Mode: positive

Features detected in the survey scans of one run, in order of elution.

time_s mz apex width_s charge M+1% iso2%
1064 550.493 7.0e1 6 - - -
1064 540.510 6.2e1 6 - - -
1064 588.497 5.5e1 8 - - -
1064 595.542 5.5e1 6 - - -
1064 579.521 5.3e1 7 - - -
1064 536.470 4.9e1 5 - - -
1064 1246.651 4.9e1 7 - - -
1064 548.476 4.8e1 5 - - -
1064 696.604 4.7e1 6 - - -
1064 656.565 4.4e1 4 - - -
1064 945.763 3.6e1 4 - - -
1064 1081.718 3.5e1 4 - - -
1064 510.463 3.3e1 10 - - -
1064 1217.672 3.0e1 3 - - -
1064 977.696 2.4e1 3 - - -
1064 652.610 6.9e1 6 - - -
1064 809.789 6.8e1 7 - - -
1064 537.876 4.6e1 3 - - -
1064 526.487 4.3e1 6 - - -
1064 583.547 3.1e1 4 - - -
1064 215.120 2.6e1 5 - - -
1064 521.446 2.1e1 4 - - -
1064 940.729 1.8e1 4 - - -
1065 580.538 7.8e1 10 - - -
1065 564.504 6.7e1 8 - - -
1065 644.540 6.4e1 6 - - -
1065 538.491 5.9e1 11 1 54 -
1065 616.533 5.9e1 3 - - -
1065 577.501 5.5e1 9 - - -
1065 635.583 4.7e1 3 - - -
1065 631.547 4.5e1 4 - - -
1065 560.477 4.5e1 5 - - -
1065 532.445 2.8e1 7 - - -
1065 496.449 2.5e1 4 - - -
1065 506.431 1.9e1 2 - - -
1065 618.545 8.4e1 9 - - -
1065 650.598 8.3e1 7 - - -
1065 646.565 7.1e1 6 - - -
1065 552.511 7.0e1 6 - - -
1065 649.589 4.9e1 4 - - -
1065 679.626 4.6e1 5 - - -
1065 643.541 4.3e1 4 - - -
1065 597.574 4.0e1 3 - - -
1065 546.459 3.9e1 5 - - -
1065 535.455 3.3e1 10 - - -
1065 545.441 2.3e1 7 - - -
1065 731.639 2.2e1 4 - - -
1065 782.655 1.6e1 4 - - -
1066 658.569 6.2e1 5 - - -
1066 536.477 6.0e1 3 - - -
1066 619.548 5.6e1 7 - - -
1066 601.499 5.5e1 16 - - -
1066 574.488 5.4e1 4 - - -
1066 704.641 5.3e1 3 - - -
1066 614.511 5.2e1 4 - - -
1066 561.463 4.7e1 15 - - -
1066 522.464 4.3e1 5 - - -
1066 670.576 3.7e1 4 - - -
1066 726.620 3.2e1 3 - - -
1067 590.513 7.6e1 7 - - -
1067 633.548 5.8e1 5 - - -
1067 562.492 5.6e1 4 - - -
1067 688.609 5.2e1 6 - - -
1067 716.629 5.0e1 5 - - -
1067 641.524 4.6e1 7 - - -
1067 512.475 3.5e1 5 - - -
1067 229.140 2.6e1 7 - - -
1067 326.857 1.8e1 5 - - -
1067 487.361 1.5e1 5 - - -
1067 552.503 6.5e1 6 1 47 -
1067 628.526 5.0e1 11 - - -
1067 551.487 3.9e1 7 - - -
1067 571.459 3.5e1 3 - - -
1067 530.809 2.7e1 4 - - -
1067 544.437 2.2e1 6 - - -
1068 578.522 8.1e1 12 - - -
1068 103.961 7.7e1 7 - - -
1069 486.784 8.6e1 3 - - -
1069 102.511 4.7e1 3 - - -
1070 758.498 2.7e1 4 - - -
1070 108.966 2.5e1 5 - - -
1070 270.876 8.7e1 3 - - -
1070 158.003 6.2e1 3 - - -
1070 520.686 3.9e1 4 - - -
1070 178.991 3.8e1 4 - - -
1071 165.983 7.3e1 5 - - -
1071 169.976 6.4e1 4 - - -
1071 130.013 3.5e1 5 - - -
1071 124.961 2.8e1 8 - - -
1071 425.741 4.6e1 6 - - -
1071 283.897 2.6e1 5 - - -
1073 253.898 5.5e1 4 - - -
1073 354.816 5.5e1 4 - - -
1073 259.877 4.1e1 9 - - -
1073 370.812 3.9e1 6 - - -
1073 413.711 3.0e1 3 - - -
1073 125.966 2.6e1 4 - - -
1073 313.799 8.5e1 4 1 33 -
1073 174.956 3.8e1 4 - - -
1073 342.792 3.8e1 2 - - -
